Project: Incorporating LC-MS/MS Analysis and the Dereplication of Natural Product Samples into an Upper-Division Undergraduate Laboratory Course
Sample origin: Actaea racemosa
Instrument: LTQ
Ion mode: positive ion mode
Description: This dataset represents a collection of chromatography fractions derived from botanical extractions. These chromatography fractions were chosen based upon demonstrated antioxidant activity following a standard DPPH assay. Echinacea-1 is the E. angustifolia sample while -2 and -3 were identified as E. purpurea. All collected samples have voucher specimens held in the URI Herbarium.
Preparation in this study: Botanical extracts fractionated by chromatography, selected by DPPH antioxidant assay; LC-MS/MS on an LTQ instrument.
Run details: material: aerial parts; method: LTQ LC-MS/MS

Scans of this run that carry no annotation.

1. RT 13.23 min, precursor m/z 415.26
mz  Rel. Int.
271.07  16
279.00  2
283.15  26
284.53  3
285.21  13
287.07  9
317.14  3
326.96  3
329.14  10
345.05  95
347.17  100
350.99  2
353.18  83
355.18  23
369.14  3
387.08  4
397.31  18

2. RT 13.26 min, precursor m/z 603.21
mz  Rel. Int.
185.06  2
215.18  2
279.10  27
299.10  5
317.17  100
441.18  93
471.15  8
575.22  7
585.32  7

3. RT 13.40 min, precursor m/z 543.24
mz  Rel. Int.
184.97  5
267.11  4
294.99  3
305.00  6
309.18  37
321.04  6
335.38  3
337.11  3
341.33  5
351.10  7
362.05  3
363.09  25
371.27  3
379.18  3
380.18  4
381.15  94
426.21  3
428.36  3
438.37  3
439.15  6
445.26  5
453.35  14
457.31  7
479.33  4
481.46  17
483.15  5
493.51  6
494.49  4
496.27  6
499.31  10
502.10  9
513.12  100
525.29  60
534.27  9
534.92  3
543.39  9

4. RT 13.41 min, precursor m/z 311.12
mz  Rel. Int.
136.91  4
160.96  3
187.03  17
247.09  6
251.09  13
279.08  100
280.16  2
281.12  3
283.17  5
293.04  6
296.06  12
311.07  5

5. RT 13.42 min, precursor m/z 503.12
mz  Rel. Int.
160.88  10
175.07  5
178.95  2
187.01  2
216.97  3
279.06  3
281.06  2
291.06  12
295.12  3
311.05  35
323.16  100
341.12  25
485.26  10

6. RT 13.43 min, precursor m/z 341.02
mz  Rel. Int.
136.94  37
160.96  10
174.94  32
179.06  6
184.96  4
186.90  7
217.04  3
230.89  3
253.31  2
281.04  7
283.15  5
291.20  3
295.06  7
296.81  5
297.41  2
309.13  11
311.08  18
313.24  6
323.08  100
326.13  2

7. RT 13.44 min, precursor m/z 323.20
mz  Rel. Int.
104.88  4
108.92  2
115.01  3
132.92  3
136.84  16
145.97  2
160.96  100
198.96  21
230.98  4
249.41  2
259.02  15
263.10  18
276.10  3
277.16  6
279.08  3
291.03  93
292.07  7
295.14  26
305.06  3
308.11  7
323.05  3

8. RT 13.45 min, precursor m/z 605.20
mz  Rel. Int.
175.13  3
279.05  7
280.06  7
281.10  6
317.15  4
317.96  2
318.77  2
349.24  4
353.17  5
383.30  3
429.17  3
441.13  28
442.12  29
443.13  100
513.39  2
559.10  8
587.32  7

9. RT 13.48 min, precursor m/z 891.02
mz  Rel. Int.
295.01  9
327.27  12
394.34  25
455.17  54
457.34  39
500.63  7
519.64  14
534.10  25
547.50  47
593.29  17
597.48  12
619.33  6
624.44  7
637.27  16
650.13  34
654.83  27
692.65  17
704.37  45
715.38  31
723.39  11
727.40  24
728.40  96
729.15  100
766.17  12
770.24  8
783.47  18
785.52  22
792.83  25
801.20  24
815.87  49
824.08  13
830.20  20
846.54  52
860.40  30
872.15  52
872.99  12

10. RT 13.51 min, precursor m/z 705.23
mz  Rel. Int.
271.13  3
295.13  2
299.12  8
317.21  9
359.23  96
365.14  2
403.17  81
457.07  9
525.21  5
543.26  5
601.24  5
619.27  15
643.39  12
661.28  100
687.33  5

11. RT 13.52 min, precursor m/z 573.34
mz  Rel. Int.
184.94  3
309.17  5
381.19  14
393.10  18
410.06  4
411.17  100
412.23  7
511.32  3
525.35  4
531.89  6
541.28  3
542.27  3
543.30  27
554.90  4
555.70  2
557.94  3

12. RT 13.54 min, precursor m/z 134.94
mz  Rel. Int.
78.89  5
80.95  3
88.81  5
89.87  3
92.90  39
106.86  100
114.52  3
116.90  77
118.88  3
134.93  46

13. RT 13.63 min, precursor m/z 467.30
mz  Rel. Int.
219.98  8
261.20  3
305.08  100
405.25  14
423.21  9
431.46  2
449.22  57

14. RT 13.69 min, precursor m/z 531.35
mz  Rel. Int.
203.41  6
245.04  9
246.94  8
275.24  58
335.08  100
347.03  5
349.10  8
361.62  7
362.27  13
367.30  7
369.01  17
376.98  15
378.18  11
397.13  5
399.42  45
441.33  11
445.91  5
451.30  6
454.46  6
455.45  11
458.44  8
469.09  13
471.28  11
477.72  6
484.88  13
487.46  8
488.51  7
490.03  43
494.98  15
499.22  10
501.51  6
505.47  6
509.94  10
513.05  44
519.84  6
531.23  9

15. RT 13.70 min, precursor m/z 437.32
mz  Rel. Int.
293.10  21
294.32  2
329.09  5
335.14  4
375.18  100
376.28  11
377.18  33
378.14  2
419.23  17
420.27  3
437.26  4

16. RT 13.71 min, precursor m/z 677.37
mz  Rel. Int.
293.43  4
317.09  36
333.23  3
335.22  3
395.58  2
453.29  3
465.52  4
515.30  100
516.34  8
525.61  2
529.33  9
530.11  2
617.95  3
633.32  8
645.41  4
646.95  4
655.56  2
659.25  6
662.33  6
677.40  27

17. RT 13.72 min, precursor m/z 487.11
mz  Rel. Int.
162.94  9
177.03  3
184.98  74
200.16  3
205.96  3
215.16  2
225.34  4
253.30  2
324.40  7
325.12  100
341.24  2
343.11  2
347.15  4
374.10  4
379.21  2
383.44  3
396.87  3
399.00  3
421.59  5
423.24  2
425.10  11
427.32  12
441.44  5
445.87  31
451.27  6
455.44  9
459.20  9
460.00  4
463.54  10
468.52  11
469.31  19
487.39  3

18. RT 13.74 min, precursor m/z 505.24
mz  Rel. Int.
329.13  2
361.14  23
383.38  2
403.17  11
443.25  100
445.22  54
459.03  3
487.12  20

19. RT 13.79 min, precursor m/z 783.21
mz  Rel. Int.
317.21  5
335.09  6
336.13  5
461.21  4
462.33  3
463.18  4
479.22  68
480.15  95
481.16  100
487.26  4
488.27  5
489.22  5
621.24  5
755.05  4
765.20  2

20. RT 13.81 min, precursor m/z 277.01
mz  Rel. Int.
96.88  7
163.04  34
174.90  5
183.03  3
186.99  3
188.99  3
190.95  4
196.93  3
198.99  2
200.99  9
203.06  4
212.95  34
215.12  15
216.94  100
221.15  4
230.54  5
231.17  33
232.88  3
235.10  100
235.95  2
236.80  2
240.96  74
248.86  4
258.97  56

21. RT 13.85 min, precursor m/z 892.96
mz  Rel. Int.
295.01  19
296.04  8
457.04  100
458.17  100

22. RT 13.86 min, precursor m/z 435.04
mz  Rel. Int.
144.92  7
162.86  100
261.03  3
273.08  4
325.17  24
345.07  20
389.03  25
417.10  16

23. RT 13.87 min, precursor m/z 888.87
mz  Rel. Int.
453.27  2
455.17  4
474.19  2
527.45  2
545.14  6
591.02  5
602.18  2
617.22  25
635.21  15
636.74  3
637.40  2
647.27  2
665.28  6
671.25  28
672.19  3
726.15  3
727.23  100
797.30  2
799.51  8
827.22  7
838.61  8
844.76  3
871.24  3

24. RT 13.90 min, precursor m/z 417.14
mz  Rel. Int.
134.93  2
144.85  5
162.98  100
167.08  11
180.92  9
190.95  15
208.87  3
219.00  17
232.97  3
255.12  2
273.27  2
355.25  11
357.16  3
367.14  4
372.91  3
381.08  3
387.23  23
399.15  12

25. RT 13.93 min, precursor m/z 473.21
mz  Rel. Int.
161.14  2
177.11  3
200.88  7
221.06  3
243.32  4
283.20  4
285.11  3
286.15  3
311.06  100
329.20  13
343.17  4
345.10  12
346.18  5
347.20  18
349.18  5
355.27  2
364.67  4
371.05  8
383.41  2
397.03  15
399.15  5
411.23  45
413.26  23
427.31  3
429.29  11
437.36  4
441.38  3
443.25  6
455.14  41

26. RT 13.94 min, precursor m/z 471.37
mz  Rel. Int.
198.92  4
201.10  2
276.91  3
283.09  18
284.97  8
295.05  12
308.94  3
327.16  11
329.03  4
345.01  100
347.09  13
369.15  3
409.15  34
410.34  2
411.22  28
439.17  4
453.19  10

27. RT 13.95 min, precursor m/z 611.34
mz  Rel. Int.
205.93  7
233.02  13
251.09  16
267.10  3
269.09  100
339.03  2
356.09  3
413.15  25
431.31  3
449.11  22
450.02  3
461.71  2
463.32  2
495.65  3
521.34  4
545.56  2
558.19  4
567.32  3
579.19  2
589.46  5
590.77  4
593.14  60
601.80  5

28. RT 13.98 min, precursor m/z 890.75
mz  Rel. Int.
295.01  13
386.19  28
426.23  48
455.03  40
456.09  39
457.24  19
463.29  23
528.88  33
547.34  10
588.61  27
589.35  51
603.13  28
617.12  15
618.38  28
625.10  10
635.95  21
637.30  8
673.24  16
709.26  9
710.22  11
722.68  27
727.14  18
728.25  100
729.23  28
787.64  12
792.12  8
798.33  12
801.28  93
803.41  9
804.13  36
807.43  10
818.62  67
833.68  21
846.24  58
854.15  21
872.52  67

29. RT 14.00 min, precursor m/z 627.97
mz  Rel. Int.
296.22  18
299.17  13
361.08  21
383.42  21
384.43  14
405.45  29
417.78  23
418.66  50
445.63  33
447.41  18
451.33  21
465.28  92
466.29  29
481.34  25
482.30  37
490.15  13
496.27  14
505.54  15
509.24  23
538.37  12
550.16  22
552.63  21
565.29  62
570.39  13
579.37  20
582.53  14
583.40  32
584.51  14
590.27  20
592.46  27
597.39  16
609.25  100
610.17  86
611.79  15
618.90  24
619.65  20

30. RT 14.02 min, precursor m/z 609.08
mz  Rel. Int.
178.07  8
208.05  6
266.23  5
267.20  13
337.12  8
354.45  6
385.27  10
393.46  5
412.35  6
414.19  7
415.13  14
427.05  5
429.36  11
446.79  15
459.60  7
476.10  10
481.18  10
484.86  5
494.12  7
503.35  6
525.26  11
547.46  15
556.36  14
561.20  15
563.16  27
564.32  12
565.25  7
569.26  12
573.11  8
578.83  23
590.59  9
591.23  36
592.06  6
592.79  5
600.26  100
609.38  12

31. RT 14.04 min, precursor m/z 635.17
mz  Rel. Int.
200.06  2
295.13  3
369.09  4
381.04  2
459.09  3
471.13  19
472.14  40
473.23  100
545.15  2
559.23  2
591.34  4
617.20  5

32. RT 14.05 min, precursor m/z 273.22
mz  Rel. Int.
124.81  3
148.95  8
150.95  5
159.11  5
175.06  6
182.95  3
185.13  5
190.94  4
192.77  6
200.99  2
203.05  6
213.07  4
215.17  10
217.00  10
225.80  3
227.14  18
231.11  13
232.22  7
241.04  3
244.16  2
245.08  16
246.14  3
252.07  3
255.13  100
258.23  2
264.11  17
273.22  58

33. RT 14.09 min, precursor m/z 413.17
mz  Rel. Int.
178.97  5
205.08  4
216.90  15
239.05  6
248.24  8
251.10  9
260.24  7
263.18  4
269.30  9
272.97  13
277.12  14
293.29  5
297.13  5
299.36  9
301.09  14
307.21  4
310.07  5
323.04  11
325.07  5
339.24  13
340.56  13
345.44  6
346.68  4
351.16  31
354.26  5
364.79  17
369.40  22
371.13  4
371.94  6
383.23  38
384.07  17
385.01  5
386.05  10
395.19  100
396.34  26
413.32  8

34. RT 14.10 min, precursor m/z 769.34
mz  Rel. Int.
410.22  4
483.16  3
535.26  3
577.33  4
589.32  6
607.36  100
721.33  2
737.23  2
739.32  20
751.29  15

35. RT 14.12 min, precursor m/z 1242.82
mz  Rel. Int.
701.21  13
741.08  21
762.48  26
918.39  16
936.58  43
967.76  46
990.05  12
1022.00  9
1079.31  22
1080.21  100
1196.63  12
1224.61  11

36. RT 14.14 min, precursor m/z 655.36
mz  Rel. Int.
205.19  3
237.03  5
238.97  4
240.98  3
251.02  2
285.13  2
294.03  4
314.88  2
389.05  4
403.05  100
426.32  2
427.38  5
428.21  4
431.17  19
433.31  4
446.50  3
459.07  3
475.07  46
486.40  3
492.25  4
493.14  2
495.26  3
527.53  2
535.15  8
559.40  3
583.28  7
589.03  3
593.39  2
595.55  7
597.51  4
607.39  6
611.22  4
612.65  2
625.25  4
633.57  2
637.23  10

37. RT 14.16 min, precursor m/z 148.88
mz  Rel. Int.
76.81  1
80.93  3
82.98  5
88.82  10
90.93  6
92.90  13
104.83  3
105.88  5
106.89  14
116.87  63
120.89  56
130.94  31
132.98  4
133.99  39
148.92  100

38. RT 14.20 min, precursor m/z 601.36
mz  Rel. Int.
229.02  5
232.91  6
347.14  13
364.35  3
395.13  100
396.26  5
421.20  3
439.10  77
440.11  6
539.34  6
541.50  4
556.91  3
571.27  3
583.33  10

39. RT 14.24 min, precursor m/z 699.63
mz  Rel. Int.
195.95  23
269.25  18
272.16  19
283.10  24
285.09  32
385.02  20
404.38  19
429.35  28
431.22  36
440.82  18
443.34  23
453.50  20
459.07  19
486.96  24
501.26  63
517.03  18
537.26  100
552.34  16
571.03  22
610.09  16
627.34  27
639.38  27
649.53  49
653.49  17
655.27  60
656.02  17
663.41  28
664.02  20
669.09  27
677.04  30
677.65  21
681.41  70
684.53  20
690.18  30
690.80  29
699.44  19

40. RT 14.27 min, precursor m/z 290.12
mz  Rel. Int.
107.81  4
108.82  3
123.90  2
151.88  18
152.94  7
200.10  2
216.08  4
226.06  7
228.04  17
243.98  94
246.04  9
254.04  55
271.99  100
290.16  2
